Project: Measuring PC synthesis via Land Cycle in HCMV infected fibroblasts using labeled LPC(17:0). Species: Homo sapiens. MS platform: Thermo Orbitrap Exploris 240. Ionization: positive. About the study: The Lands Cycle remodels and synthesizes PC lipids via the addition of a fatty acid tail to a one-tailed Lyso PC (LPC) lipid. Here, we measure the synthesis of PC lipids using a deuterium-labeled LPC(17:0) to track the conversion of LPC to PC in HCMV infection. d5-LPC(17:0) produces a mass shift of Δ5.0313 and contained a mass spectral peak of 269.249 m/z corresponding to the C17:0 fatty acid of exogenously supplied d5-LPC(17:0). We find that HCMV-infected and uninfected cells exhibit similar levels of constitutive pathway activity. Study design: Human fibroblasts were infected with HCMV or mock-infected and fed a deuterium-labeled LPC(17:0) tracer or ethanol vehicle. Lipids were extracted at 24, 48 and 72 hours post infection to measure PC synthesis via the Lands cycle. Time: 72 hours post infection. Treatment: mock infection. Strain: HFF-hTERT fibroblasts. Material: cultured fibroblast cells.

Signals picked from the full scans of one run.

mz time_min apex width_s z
965.837 12.38 9.2e4 8 -
1049.931 12.38 8.9e4 11 -
741.577 12.38 8.7e4 4 1
1975.788 12.38 8.2e4 3 -
1063.867 12.38 7.7e4 4 -
682.650 12.38 6.9e4 4 -
678.364 12.38 5.9e4 14 -
429.145 12.38 5.7e4 18 -
976.833 12.38 5.0e4 8 -
663.612 12.38 4.6e4 8 -
701.254 12.38 4.4e4 20 -
509.212 12.38 4.1e4 7 -
489.415 12.40 7.0e4 13 -
706.649 12.40 6.5e4 6 -
577.519 12.40 5.6e4 25 -
223.064 12.40 5.0e4 5 -
503.414 12.40 4.7e4 14 -
711.605 12.41 5.3e4 4 -
550.217 12.41 5.2e4 72 -
1003.942 12.42 2.7e5 8 1
964.833 12.42 1.1e5 8 -
920.776 12.43 1.7e5 8 -
976.763 12.43 4.5e4 7 -
808.775 12.44 8.4e4 7 -
603.535 12.44 5.7e4 13 -
919.773 12.46 2.3e5 11 -
923.746 12.46 2.0e5 7 1
975.760 12.46 1.1e5 6 -
892.869 12.46 6.8e4 4 1
846.791 12.46 6.2e4 10 1
813.731 12.46 5.4e4 7 -
627.234 12.46 4.9e4 6 -
415.211 12.46 4.5e4 29 -
991.942 12.47 3.3e5 9 1
1036.926 12.47 1.4e5 8 1
911.879 12.47 7.8e4 6 1
660.353 12.47 4.3e4 9 -
906.850 12.48 2.7e5 6 -
952.832 12.48 2.3e5 8 -
939.910 12.48 1.9e5 6 1
